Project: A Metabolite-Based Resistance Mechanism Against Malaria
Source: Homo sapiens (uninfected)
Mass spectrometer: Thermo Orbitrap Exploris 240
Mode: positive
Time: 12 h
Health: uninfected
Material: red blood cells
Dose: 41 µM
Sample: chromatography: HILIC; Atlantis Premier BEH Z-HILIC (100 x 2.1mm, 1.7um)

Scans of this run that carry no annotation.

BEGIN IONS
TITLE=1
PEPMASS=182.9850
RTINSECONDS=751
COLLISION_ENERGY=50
56.9424 73
59.9504 73
101.6498 86
114.2016 73
115.3383 64
118.4025 67
169.6558 100
END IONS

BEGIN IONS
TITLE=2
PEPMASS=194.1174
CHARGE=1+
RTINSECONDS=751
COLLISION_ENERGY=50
58.0651 36
107.0493 19
135.0439 100
194.1177 73
END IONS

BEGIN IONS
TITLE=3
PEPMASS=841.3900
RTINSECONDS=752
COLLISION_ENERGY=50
765.9947 85
838.9026 100
END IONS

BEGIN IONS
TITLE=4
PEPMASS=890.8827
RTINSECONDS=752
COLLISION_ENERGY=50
615.1542 80
791.4142 100
END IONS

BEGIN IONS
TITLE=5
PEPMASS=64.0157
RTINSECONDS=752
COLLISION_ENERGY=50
40.1107 93
40.9896 94
41.0371 79
41.0689 78
41.2336 86
43.1888 83
43.2352 85
46.0808 89
47.0261 84
47.3582 97
49.6980 83
51.9706 80
52.1387 77
52.6491 100
52.8783 86
53.1530 78
54.5070 84
55.5459 87
56.0205 88
57.1538 79
57.5434 81
58.4651 94
END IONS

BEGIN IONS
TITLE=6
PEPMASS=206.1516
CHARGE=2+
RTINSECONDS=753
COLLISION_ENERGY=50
58.0652 35
60.0807 16
70.0651 18
72.6716 12
79.9763 11
84.0809 40
102.3348 14
200.6404 11
206.1515 100
240.4038 10
247.6451 11
383.7571 11
407.2363 14
END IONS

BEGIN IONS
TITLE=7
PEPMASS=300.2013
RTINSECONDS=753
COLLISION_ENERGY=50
59.7796 70
67.7028 66
90.7160 65
94.3685 74
153.4986 66
159.3965 65
164.4509 64
211.3604 75
228.4229 100
257.4451 76
END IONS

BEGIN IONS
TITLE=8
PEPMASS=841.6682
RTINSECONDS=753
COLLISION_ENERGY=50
658.9747 100
END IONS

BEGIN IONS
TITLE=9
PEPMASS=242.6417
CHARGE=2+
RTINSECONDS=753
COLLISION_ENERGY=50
58.0651 71
67.0544 25
70.0289 7
74.0237 19
84.0807 100
88.0392 68
98.0783 16
99.0080 7
128.1071 14
134.0451 22
153.6124 38
185.1287 24
195.1493 13
197.6451 9
234.1311 7
240.1707 58
242.6427 33
306.2177 36
334.2107 9
351.2393 21
369.2516 17
371.1690 8
END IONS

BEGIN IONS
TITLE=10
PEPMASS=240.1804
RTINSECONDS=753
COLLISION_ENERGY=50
60.0502 100
110.6226 98
END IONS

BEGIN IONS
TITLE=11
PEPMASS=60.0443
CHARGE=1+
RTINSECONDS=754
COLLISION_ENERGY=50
42.0338 2
43.0178 38
60.0444 100
END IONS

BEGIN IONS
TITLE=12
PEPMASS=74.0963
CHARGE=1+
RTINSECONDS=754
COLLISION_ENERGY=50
46.0651 11
74.0964 100
END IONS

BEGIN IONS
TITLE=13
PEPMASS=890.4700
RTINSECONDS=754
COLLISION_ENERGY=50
654.3599 100
767.4644 99
887.0612 94
END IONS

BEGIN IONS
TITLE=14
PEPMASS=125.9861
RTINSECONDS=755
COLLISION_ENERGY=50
41.1480 23
57.5894 20
84.9596 40
108.0441 100
END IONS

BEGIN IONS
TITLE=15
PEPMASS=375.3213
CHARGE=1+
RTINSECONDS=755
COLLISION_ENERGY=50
53.2580 83
53.4656 74
54.1804 76
59.7106 87
67.1030 100
92.9757 79
96.8289 82
140.6200 85
186.0444 86
210.6644 87
278.6877 79
END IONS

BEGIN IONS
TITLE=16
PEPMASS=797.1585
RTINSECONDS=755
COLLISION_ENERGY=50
405.8065 75
453.7597 78
473.7989 70
474.1913 81
485.7275 100
538.2333 78
550.4267 88
570.8589 95
571.6082 74
599.0243 88
642.2037 81
END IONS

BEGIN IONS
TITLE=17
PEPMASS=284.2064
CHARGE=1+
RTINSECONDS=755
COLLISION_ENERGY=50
53.8568 95
216.7803 100
END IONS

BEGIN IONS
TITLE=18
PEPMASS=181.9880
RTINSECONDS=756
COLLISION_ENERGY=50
54.3804 55
61.6373 51
70.3174 50
78.1248 47
139.1232 100
END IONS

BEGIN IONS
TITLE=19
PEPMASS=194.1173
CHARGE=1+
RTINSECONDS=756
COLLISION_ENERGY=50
50.9749 7
58.0651 37
107.0493 22
135.0441 100
194.1176 51
END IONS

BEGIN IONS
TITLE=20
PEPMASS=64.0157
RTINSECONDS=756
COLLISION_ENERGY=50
44.3345 84
54.5029 100
END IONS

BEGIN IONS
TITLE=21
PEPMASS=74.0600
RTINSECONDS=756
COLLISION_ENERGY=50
46.0651 100
74.0601 7
END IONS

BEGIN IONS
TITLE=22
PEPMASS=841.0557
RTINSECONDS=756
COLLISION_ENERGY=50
688.5631 100
701.2657 92
END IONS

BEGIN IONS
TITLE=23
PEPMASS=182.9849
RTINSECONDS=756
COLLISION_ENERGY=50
56.8867 68
62.8779 76
90.5810 73
113.9637 100
133.9610 71
146.9718 78
END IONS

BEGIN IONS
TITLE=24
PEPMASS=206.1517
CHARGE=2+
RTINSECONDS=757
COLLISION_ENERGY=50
58.0652 46
81.1271 13
84.0811 41
101.7565 16
125.3380 13
201.9868 14
206.1522 100
375.1434 15
END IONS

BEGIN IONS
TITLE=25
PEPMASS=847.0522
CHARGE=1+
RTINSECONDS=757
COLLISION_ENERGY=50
93.9765 43
98.8049 41
110.0716 100
129.1024 49
134.6791 45
252.6889 42
END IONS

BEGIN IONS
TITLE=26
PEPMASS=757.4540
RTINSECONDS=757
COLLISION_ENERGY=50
592.1572 89
603.1411 100
END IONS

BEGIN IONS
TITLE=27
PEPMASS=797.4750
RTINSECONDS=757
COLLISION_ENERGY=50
443.3651 100
720.1132 92
END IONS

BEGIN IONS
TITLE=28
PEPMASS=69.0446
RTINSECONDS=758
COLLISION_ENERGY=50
60.0308 10
69.0447 100
END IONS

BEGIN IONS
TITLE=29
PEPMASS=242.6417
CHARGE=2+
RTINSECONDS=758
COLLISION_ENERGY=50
56.1264 26
58.0653 93
59.8341 28
67.7964 28
75.6309 26
84.0809 100
88.0394 64
134.0450 27
185.1288 46
208.6292 28
240.1707 59
306.2177 41
335.8950 27
END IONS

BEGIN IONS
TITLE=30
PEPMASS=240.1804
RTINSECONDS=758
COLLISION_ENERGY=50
56.4068 82
62.7438 100
71.9322 85
98.1958 80
END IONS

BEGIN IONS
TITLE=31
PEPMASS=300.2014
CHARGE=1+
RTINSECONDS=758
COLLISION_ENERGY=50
68.0697 88
124.8810 100
289.2320 88
END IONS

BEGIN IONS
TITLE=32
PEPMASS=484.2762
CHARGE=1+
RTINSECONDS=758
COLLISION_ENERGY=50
58.0651 68
71.0723 50
90.0486 52
292.3388 61
484.2730 100
END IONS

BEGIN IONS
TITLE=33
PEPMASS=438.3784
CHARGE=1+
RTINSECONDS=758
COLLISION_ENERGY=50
59.4930 89
65.6483 99
90.7528 100
124.4373 100
217.2904 90
336.7820 87
421.0379 88
END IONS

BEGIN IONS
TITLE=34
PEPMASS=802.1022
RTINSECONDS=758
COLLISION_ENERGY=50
84.0808 100
86.0964 70
97.0172 68
206.1870 58
435.5099 74
END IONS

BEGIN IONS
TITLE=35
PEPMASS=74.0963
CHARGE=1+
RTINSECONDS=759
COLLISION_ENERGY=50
46.0651 11
74.0964 100
END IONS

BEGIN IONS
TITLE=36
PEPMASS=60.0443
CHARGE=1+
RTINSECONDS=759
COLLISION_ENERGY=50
42.0337 3
43.0178 41
60.0444 100
END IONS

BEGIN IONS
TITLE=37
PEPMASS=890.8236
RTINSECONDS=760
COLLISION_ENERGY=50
401.1653 74
426.8770 87
479.2778 78
531.5640 80
549.9516 72
554.6868 85
560.3254 72
577.8441 79
599.5279 85
637.3161 99
654.3497 87
680.1514 76
691.0905 96
691.2358 74
767.4485 100
793.7424 79
827.6820 78
848.4741 72
866.5109 87
END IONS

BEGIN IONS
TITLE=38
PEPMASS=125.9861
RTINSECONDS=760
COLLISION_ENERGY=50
64.9112 17
80.0493 21
84.9597 20
108.0444 100
END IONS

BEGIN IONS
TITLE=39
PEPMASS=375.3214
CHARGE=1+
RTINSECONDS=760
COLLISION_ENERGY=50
55.2027 100
58.7056 77
66.7772 76
159.9062 81
END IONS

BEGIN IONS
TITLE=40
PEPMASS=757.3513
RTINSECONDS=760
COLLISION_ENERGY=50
471.6771 100
END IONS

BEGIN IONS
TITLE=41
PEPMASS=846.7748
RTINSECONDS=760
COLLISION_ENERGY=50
110.0714 100
120.0808 30
129.1024 36
206.8885 27
END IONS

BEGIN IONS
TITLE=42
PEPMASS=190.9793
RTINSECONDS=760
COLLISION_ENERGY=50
43.2177 93
45.2941 85
74.7155 92
75.6236 88
105.9628 100
111.0938 85
152.0898 95
END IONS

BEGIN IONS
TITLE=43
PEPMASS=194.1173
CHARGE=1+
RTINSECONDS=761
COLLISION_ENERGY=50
58.0652 38
107.0492 28
135.0442 100
194.1170 59
END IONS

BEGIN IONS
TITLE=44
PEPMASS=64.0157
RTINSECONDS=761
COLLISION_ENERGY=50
40.8677 100
52.3076 86
61.2518 90
END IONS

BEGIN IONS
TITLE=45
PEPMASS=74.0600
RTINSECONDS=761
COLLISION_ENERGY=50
46.0651 100
74.0602 9
END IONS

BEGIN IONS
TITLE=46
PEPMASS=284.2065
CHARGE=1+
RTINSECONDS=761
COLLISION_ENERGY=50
55.5575 95
88.0972 100
END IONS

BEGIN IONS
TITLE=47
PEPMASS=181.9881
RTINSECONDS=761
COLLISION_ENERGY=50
43.1481 35
52.4537 35
54.9546 32
55.3234 40
78.2137 37
78.7195 39
100.7633 34
139.1232 100
END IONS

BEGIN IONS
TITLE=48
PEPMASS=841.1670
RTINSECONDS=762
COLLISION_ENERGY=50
553.3136 71
654.3668 100
839.6630 99
END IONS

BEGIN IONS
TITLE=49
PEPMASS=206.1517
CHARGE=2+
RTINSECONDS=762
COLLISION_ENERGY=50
58.0651 35
70.0653 25
84.0809 25
94.5746 13
97.0620 13
174.6333 13
206.1519 100
218.2388 17
247.6564 16
END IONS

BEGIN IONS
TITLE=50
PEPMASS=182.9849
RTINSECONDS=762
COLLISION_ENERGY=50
42.1793 69
43.6490 81
49.0031 77
53.7968 73
54.8365 73
55.8339 67
59.1271 63
60.4639 69
60.8411 70
90.2762 77
95.0747 100
95.0934 72
163.6116 62
END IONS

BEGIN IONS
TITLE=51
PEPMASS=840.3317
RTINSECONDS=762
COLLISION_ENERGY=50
110.0715 100
670.4506 28
END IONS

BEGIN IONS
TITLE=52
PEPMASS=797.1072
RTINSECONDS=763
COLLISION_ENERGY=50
863.4069 84
3285.8550 100
END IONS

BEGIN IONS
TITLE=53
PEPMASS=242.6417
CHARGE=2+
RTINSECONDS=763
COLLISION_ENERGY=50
52.6177 61
77.1867 63
84.0807 89
106.6723 69
158.1291 69
240.1704 100
END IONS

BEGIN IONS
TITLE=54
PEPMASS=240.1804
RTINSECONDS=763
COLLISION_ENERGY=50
90.9893 100
164.0625 85
173.2159 97
227.1031 97
END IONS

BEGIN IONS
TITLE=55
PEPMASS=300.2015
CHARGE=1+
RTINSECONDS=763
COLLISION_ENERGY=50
52.5147 100
120.8572 100
194.1637 98
END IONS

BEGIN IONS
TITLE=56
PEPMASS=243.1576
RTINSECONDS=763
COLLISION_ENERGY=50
84.0807 100
166.2090 52
198.0684 50
207.8640 50
END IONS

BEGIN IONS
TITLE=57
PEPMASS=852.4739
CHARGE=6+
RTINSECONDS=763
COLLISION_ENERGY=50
490.4828 85
821.2869 100
END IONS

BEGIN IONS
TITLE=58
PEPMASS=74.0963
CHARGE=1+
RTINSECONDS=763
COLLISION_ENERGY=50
46.0651 11
74.0964 100
END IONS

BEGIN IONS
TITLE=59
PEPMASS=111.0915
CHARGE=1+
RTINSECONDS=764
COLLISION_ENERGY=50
70.0651 19
111.0916 100
END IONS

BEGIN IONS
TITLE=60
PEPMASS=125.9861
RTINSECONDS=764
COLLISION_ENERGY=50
84.9595 34
100.9409 22
108.0444 100
END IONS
